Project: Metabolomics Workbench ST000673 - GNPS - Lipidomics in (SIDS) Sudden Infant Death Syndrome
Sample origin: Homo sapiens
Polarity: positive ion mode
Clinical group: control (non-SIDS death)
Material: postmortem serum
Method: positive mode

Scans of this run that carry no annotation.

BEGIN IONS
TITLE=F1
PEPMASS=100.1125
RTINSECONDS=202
53.0429 45
55.0575 886
55.0838 21
58.0342 11
58.0686 17
83.0605 25
83.0875 898
100.1143 999
END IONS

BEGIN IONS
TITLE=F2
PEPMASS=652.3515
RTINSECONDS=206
88.1139 171
590.3342 93
590.8041 41
592.1205 31
652.3501 999
END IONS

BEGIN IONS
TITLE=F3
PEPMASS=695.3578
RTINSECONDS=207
59.0638 69
575.1454 27
580.5330 678
591.3635 28
677.4498 44
677.4698 44
695.3561 999
END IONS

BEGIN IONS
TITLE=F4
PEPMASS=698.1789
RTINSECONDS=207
498.1484 17
521.1340 118
550.1819 10
579.1444 11
594.1664 186
638.1548 999
638.2396 16
656.1674 82
656.1971 12
698.1738 513
END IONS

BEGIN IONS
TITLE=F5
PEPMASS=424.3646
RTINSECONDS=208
88.1151 35
89.0616 118
100.1098 26
133.0847 236
149.0198 32
239.1479 999
323.2258 445
364.2506 37
383.2326 34
383.2490 73
383.2748 61
389.3299 32
407.2971 31
407.3321 475
END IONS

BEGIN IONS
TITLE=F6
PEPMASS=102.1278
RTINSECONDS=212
57.0742 17
58.0684 105
60.0483 781
60.0853 171
72.0828 19
74.0991 74
84.0849 14
102.1296 999
END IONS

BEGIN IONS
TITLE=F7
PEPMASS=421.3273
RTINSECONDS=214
59.0624 22
88.1096 21
257.0024 34
285.9677 15
313.9947 40
321.1410 31
326.0346 51
338.1776 21
339.2023 25
380.1937 17
386.3376 31
403.3601 45
404.3246 27
421.3268 999
END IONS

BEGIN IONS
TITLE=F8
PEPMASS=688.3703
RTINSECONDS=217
105.0708 75
285.1705 102
395.2036 51
403.2104 48
411.2024 44
413.2188 48
431.2269 306
483.1851 51
503.3022 128
511.2469 99
549.2676 153
551.2823 525
671.3394 658
688.3658 999
END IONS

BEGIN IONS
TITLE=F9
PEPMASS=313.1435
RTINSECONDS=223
57.0736 20
88.1140 19
91.0576 556
119.0890 22
121.0322 30
149.0218 999
205.0877 204
225.1230 20
239.0690 73
253.1467 43
257.2570 22
271.9370 44
296.2085 81
313.1402 455
END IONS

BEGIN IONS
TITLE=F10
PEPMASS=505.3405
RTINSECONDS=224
59.0644 50
88.1107 22
133.0660 77
325.2248 43
337.2202 87
338.2236 58
362.2158 72
373.3049 46
445.3072 84
469.4112 41
470.3598 31
488.2822 87
496.8777 53
505.3427 999
END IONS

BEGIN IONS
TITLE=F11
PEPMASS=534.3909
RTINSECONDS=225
88.0766 34
88.1126 161
133.0850 27
144.1144 28
284.2849 40
397.0521 265
402.9038 36
411.1072 36
427.0795 49
427.1099 49
439.1277 215
447.3863 50
499.2257 150
534.3891 999
END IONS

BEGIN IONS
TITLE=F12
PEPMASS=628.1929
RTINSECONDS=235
207.0328 75
223.0633 221
266.9957 191
281.0498 195
297.0812 88
341.0162 186
355.0695 856
371.0996 999
429.0872 156
445.1190 303
593.1550 56
611.1568 70
611.2946 47
628.1912 654
END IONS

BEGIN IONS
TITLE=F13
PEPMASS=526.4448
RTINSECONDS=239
88.0739 11
88.1129 605
103.0404 17
133.0836 16
177.1150 12
327.2076 16
341.1791 70
413.2668 34
473.4391 18
491.3628 18
491.4512 15
509.4105 18
509.4353 17
526.4426 999
END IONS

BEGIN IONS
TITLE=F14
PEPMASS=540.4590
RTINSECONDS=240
88.1163 103
102.1271 999
133.0848 94
327.1842 89
327.2114 53
373.2642 57
454.2714 42
473.3965 43
505.4157 184
505.4823 88
523.3429 112
523.3776 97
523.4157 180
523.4735 135
END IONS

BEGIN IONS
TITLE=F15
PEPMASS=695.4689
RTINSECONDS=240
219.1749 355
224.1014 19
305.1969 15
571.8005 33
580.5380 999
617.1661 28
622.3770 35
635.1657 21
635.4467 21
677.6698 29
678.4121 12
678.4526 315
695.4718 584
END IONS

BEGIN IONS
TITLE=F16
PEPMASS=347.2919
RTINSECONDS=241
98.9858 32
98.9901 14
131.0924 8
220.9717 32
252.9896 23
330.0108 204
347.2883 999
END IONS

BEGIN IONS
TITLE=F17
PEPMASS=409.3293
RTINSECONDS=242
57.0721 22
71.0882 37
113.1347 39
121.0297 19
149.0229 999
150.0261 521
167.0330 172
168.0370 67
262.1527 43
279.1586 60
280.1615 93
391.2879 22
392.2875 852
409.3254 699
END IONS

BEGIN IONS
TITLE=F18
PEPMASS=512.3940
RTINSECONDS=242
89.0613 111
133.0848 241
155.0715 64
167.0698 59
177.1110 131
327.2010 999
417.3315 64
435.3556 83
441.3719 84
453.2086 49
459.3858 65
477.3898 285
495.2675 94
495.3818 234
END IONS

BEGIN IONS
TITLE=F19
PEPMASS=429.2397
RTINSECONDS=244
59.0629 42
139.0537 12
159.0811 22
165.0953 75
226.0973 5
383.3444 35
429.2370 999
END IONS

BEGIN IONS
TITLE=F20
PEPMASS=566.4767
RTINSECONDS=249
88.1123 102
135.1164 16
147.1187 29
161.1302 25
175.1450 15
205.1919 17
215.1786 15
233.2183 11
243.2087 11
259.2414 15
369.3511 999
415.2849 13
479.3765 36
548.3749 33
END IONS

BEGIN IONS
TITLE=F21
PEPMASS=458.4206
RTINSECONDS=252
88.0759 40
88.1128 999
133.0872 49
315.1792 45
335.3305 31
391.3621 34
398.3024 377
409.3561 34
417.2872 145
423.3710 164
441.2613 36
441.2867 89
441.3157 77
441.3703 268
END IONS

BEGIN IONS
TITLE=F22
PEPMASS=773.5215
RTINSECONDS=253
184.0732 60
414.2567 16
424.0699 13
580.2645 26
580.2870 12
614.1644 29
616.1541 12
644.2480 22
699.3254 63
700.3223 316
755.4847 13
755.5298 29
756.3843 198
773.5226 999
END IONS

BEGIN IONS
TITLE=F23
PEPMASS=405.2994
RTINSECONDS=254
57.0729 42
71.0878 108
85.1026 41
113.1371 39
127.1505 49
149.0226 337
241.0158 21
261.1458 56
275.1625 67
279.1580 38
322.1956 32
322.2173 19
388.1848 41
405.3009 999
END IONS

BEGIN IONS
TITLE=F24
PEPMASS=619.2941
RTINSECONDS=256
117.0087 30
184.0748 8
321.2405 7
361.1492 5
361.1651 10
533.2212 27
534.2471 5
560.1606 41
563.2325 35
583.7772 6
589.2816 170
619.2918 999
END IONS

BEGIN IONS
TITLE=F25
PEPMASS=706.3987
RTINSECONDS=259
88.1137 108
184.0739 169
413.2657 101
414.2986 263
415.3011 372
534.3815 94
616.1693 81
617.1580 97
646.1937 377
665.3619 80
671.5500 145
689.5602 90
689.7172 74
706.4015 999
END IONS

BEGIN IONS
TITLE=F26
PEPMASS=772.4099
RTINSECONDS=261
184.0738 34
283.1692 39
423.0739 14
467.1414 17
479.1373 26
523.1963 27
535.2009 51
579.2601 121
591.2643 17
616.1600 14
643.2563 82
699.3189 999
755.3806 465
772.4084 416
END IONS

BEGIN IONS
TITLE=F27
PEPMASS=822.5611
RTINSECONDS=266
184.0726 162
219.1743 21
350.1703 53
351.1729 25
568.3357 19
569.3403 49
639.4894 11
787.5032 129
804.5488 742
805.5125 21
822.5558 999
END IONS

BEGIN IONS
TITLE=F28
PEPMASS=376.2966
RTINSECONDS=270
88.1138 99
95.0906 53
135.1142 32
256.9652 88
285.2759 92
293.1607 234
341.2054 202
341.2602 101
341.2758 101
341.3024 999
359.2632 104
359.2953 104
359.3168 259
374.2765 370
END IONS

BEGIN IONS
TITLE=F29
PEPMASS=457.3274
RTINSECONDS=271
59.0611 6
88.1117 28
155.0359 20
173.0402 16
397.2905 157
440.2559 25
440.2801 13
440.3698 161
457.3270 999
END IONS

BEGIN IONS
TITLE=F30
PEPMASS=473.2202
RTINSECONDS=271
117.0106 21
147.0206 151
147.1158 56
159.0201 21
165.0303 65
210.9922 43
215.0823 12
225.0659 17
229.0008 61
305.0330 66
361.0958 130
387.1484 12
417.1578 999
473.2204 330
END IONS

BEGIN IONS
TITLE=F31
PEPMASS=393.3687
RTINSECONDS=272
67.0561 129
71.0892 59
109.1024 550
113.1326 96
149.0244 999
150.0260 788
151.0282 607
167.0308 146
168.0333 85
169.0368 104
267.2696 104
280.1595 67
281.1614 211
393.3718 999
END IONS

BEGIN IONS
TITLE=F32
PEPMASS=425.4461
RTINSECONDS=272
88.0778 127
88.1138 999
133.0827 16
239.1458 35
240.1545 31
425.4460 203
END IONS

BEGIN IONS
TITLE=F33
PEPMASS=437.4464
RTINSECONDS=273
71.0879 44
83.0880 76
85.1005 26
88.1140 43
100.1126 999
149.0227 86
294.1768 28
376.2836 57
377.2906 97
392.2896 142
419.3894 94
420.1644 334
420.3185 139
437.4432 625
END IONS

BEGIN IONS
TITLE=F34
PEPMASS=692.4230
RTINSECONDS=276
88.1130 51
184.0755 32
185.0740 14
577.5013 20
577.5163 10
595.2252 20
596.3948 15
605.3138 180
632.1432 5
632.1678 124
632.2029 10
632.4480 16
690.2062 5
692.4171 999
END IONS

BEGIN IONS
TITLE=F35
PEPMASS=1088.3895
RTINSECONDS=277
467.2354 67
467.2595 19
468.2430 121
468.3810 16
615.1813 16
616.1749 999
621.3016 24
643.2950 124
644.2982 121
1088.3844 395
END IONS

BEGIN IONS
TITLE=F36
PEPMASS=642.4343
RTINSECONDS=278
385.2945 43
456.1296 32
457.1338 21
487.3444 25
505.3523 61
511.1881 27
512.1927 80
513.1937 117
568.2559 45
569.2582 119
624.3152 35
625.3203 999
625.4119 81
642.4364 79
END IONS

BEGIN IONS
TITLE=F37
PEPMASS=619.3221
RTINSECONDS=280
560.1457 999
560.2048 999
END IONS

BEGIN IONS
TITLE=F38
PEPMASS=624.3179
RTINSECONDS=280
223.0529 18
280.1169 23
281.1195 18
336.1807 19
337.1810 26
454.1261 21
455.1267 40
456.1317 35
510.1900 28
511.1898 116
512.1926 201
567.2514 47
568.2542 159
624.3184 999
END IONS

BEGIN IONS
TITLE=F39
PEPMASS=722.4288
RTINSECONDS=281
101.1081 16
102.0919 11
102.1289 227
335.1773 15
433.1569 20
453.1241 14
509.1821 81
565.2458 56
621.3090 999
722.4211 953
END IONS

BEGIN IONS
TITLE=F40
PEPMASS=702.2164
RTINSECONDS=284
207.0318 32
223.0633 105
266.9976 91
281.0509 128
297.0820 75
341.0167 200
355.0693 452
371.1002 424
429.0870 366
445.1181 307
643.2903 261
644.2902 296
667.1740 96
702.2082 999
END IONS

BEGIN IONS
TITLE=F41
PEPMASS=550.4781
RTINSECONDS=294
88.1138 460
132.1404 50
165.0911 37
378.4142 36
429.3647 34
438.2020 26
468.3618 27
490.2577 102
507.3583 36
515.4134 30
532.3954 71
533.3402 28
533.3940 43
550.4799 999
END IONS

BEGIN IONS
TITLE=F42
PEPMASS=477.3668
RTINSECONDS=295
59.0624 999
221.1533 82
223.0527 82
250.1690 109
279.1163 92
403.3555 193
417.1626 337
417.3189 112
417.3558 84
417.3832 112
427.3628 85
445.3707 311
459.4196 88
460.3013 89
END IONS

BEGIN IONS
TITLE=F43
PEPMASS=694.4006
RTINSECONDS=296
74.0984 90
185.0759 7
253.2516 7
407.2451 5
407.2628 7
479.3730 6
579.5320 509
611.1815 6
621.3040 16
621.3370 9
634.1680 17
677.3594 20
677.4451 9
694.3962 999
END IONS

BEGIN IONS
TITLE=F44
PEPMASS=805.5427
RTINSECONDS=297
219.1738 48
334.1786 58
352.1857 120
413.2647 81
414.2668 88
415.2620 43
552.3218 48
570.3544 105
614.1823 68
620.5201 54
732.4500 62
770.5114 394
788.5194 457
805.5472 999
END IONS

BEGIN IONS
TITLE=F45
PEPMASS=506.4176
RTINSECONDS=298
74.0987 71
88.0736 21
88.1135 734
114.0899 24
116.1502 18
139.0730 34
178.1697 30
307.2894 30
308.2997 30
433.2612 59
446.3695 519
448.3978 48
489.3429 107
506.4191 999
END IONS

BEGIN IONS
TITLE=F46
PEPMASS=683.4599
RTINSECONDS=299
59.0630 29
255.1215 12
413.2689 13
468.3709 24
493.3802 14
494.3905 20
621.2723 13
623.1746 28
623.3055 117
623.4131 27
624.4404 34
642.2664 13
642.2878 20
683.4639 999
END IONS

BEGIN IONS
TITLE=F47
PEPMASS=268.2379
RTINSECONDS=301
59.0507 201
84.0827 260
126.0906 280
143.1540 619
149.0224 320
152.1051 757
167.1524 346
177.0495 199
191.1529 276
209.1638 820
226.1485 300
250.1804 434
251.1846 969
268.2399 999
END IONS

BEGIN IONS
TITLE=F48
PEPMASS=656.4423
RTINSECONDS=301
119.0840 57
309.0400 524
371.2796 52
455.3255 116
467.3637 586
505.3545 61
519.3730 62
591.3484 66
591.3745 396
615.1612 538
639.3084 274
639.4167 999
639.4365 333
639.4675 411
END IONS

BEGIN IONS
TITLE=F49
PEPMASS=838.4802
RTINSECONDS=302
337.2750 90
339.2826 58
339.2966 54
385.2752 115
387.2858 42
448.3980 15
485.3531 23
653.5269 18
785.5105 20
803.5211 38
820.5794 46
821.5144 40
821.5425 25
838.4805 999
END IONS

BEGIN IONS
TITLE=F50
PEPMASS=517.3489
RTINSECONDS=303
429.3122 184
431.3091 256
467.3547 257
485.3607 999
499.3712 741
499.3970 142
500.3558 85
515.6874 115
END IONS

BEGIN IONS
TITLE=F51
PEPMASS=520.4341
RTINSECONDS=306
88.0825 25
88.1132 846
102.1282 29
133.0865 26
175.0959 25
177.1103 59
351.3033 24
404.3601 26
414.2655 84
447.2650 27
460.3861 82
485.4173 28
503.3067 89
520.4307 999
END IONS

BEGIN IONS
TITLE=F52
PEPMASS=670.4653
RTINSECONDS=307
119.0857 182
129.0534 34
135.0770 52
239.2274 54
239.2408 106
385.2934 501
501.3366 27
501.3478 40
501.3611 171
519.3677 621
519.4041 95
653.4437 999
653.4730 516
670.4589 653
END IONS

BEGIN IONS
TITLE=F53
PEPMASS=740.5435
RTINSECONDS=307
88.1119 61
359.2490 39
364.2611 33
414.2700 24
556.4651 27
557.4731 73
653.4867 15
678.7590 15
680.4630 19
681.4651 145
681.5049 15
722.4626 16
722.5114 187
740.5378 999
END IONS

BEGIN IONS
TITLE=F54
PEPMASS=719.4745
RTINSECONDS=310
184.0730 614
219.1721 469
496.2778 115
604.5264 127
614.1915 121
616.1588 152
616.4056 999
617.1735 143
618.1890 110
660.4269 97
697.5204 119
701.5529 105
702.4426 316
719.4750 998
END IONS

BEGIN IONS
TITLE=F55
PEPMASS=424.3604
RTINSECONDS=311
88.1154 48
89.0632 147
133.0875 178
177.1094 24
195.1193 147
208.1710 26
239.1470 801
322.1827 43
325.2825 197
337.2333 22
389.3129 83
407.1863 24
407.3380 347
424.3649 999
END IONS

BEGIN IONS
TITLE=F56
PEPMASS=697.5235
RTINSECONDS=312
86.0974 6
146.9810 11
474.4629 9
492.4742 7
514.4563 244
638.4477 457
695.2924 6
697.5201 999
END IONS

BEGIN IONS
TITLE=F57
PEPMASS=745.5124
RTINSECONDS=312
163.1153 27
184.0740 22
219.1727 74
220.1744 57
514.4609 76
633.3151 26
638.4553 87
685.4330 22
686.4293 16
689.3852 27
689.3992 33
697.5089 22
713.4863 999
745.5175 516
END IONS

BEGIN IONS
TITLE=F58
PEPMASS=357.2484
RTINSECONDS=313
85.1057 16
86.1074 32
88.1149 66
102.1260 35
118.9235 81
136.9360 71
162.9459 197
236.2316 134
264.2702 128
294.2268 120
297.2061 60
340.3606 97
348.2451 318
357.2511 999
END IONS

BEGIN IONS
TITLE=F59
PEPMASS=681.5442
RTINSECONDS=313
280.2610 7
468.4742 18
474.4556 10
492.4790 8
498.4821 150
509.1861 8
621.3095 15
622.4779 277
664.4517 14
681.5499 999
END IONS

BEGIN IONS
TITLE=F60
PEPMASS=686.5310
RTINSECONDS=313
184.0724 391
474.4678 25
514.4570 249
515.4582 23
636.4331 21
638.4477 420
639.4400 46
639.4662 25
645.3234 18
673.3704 21
675.5409 999
676.5399 109
676.5676 17
686.5269 233
END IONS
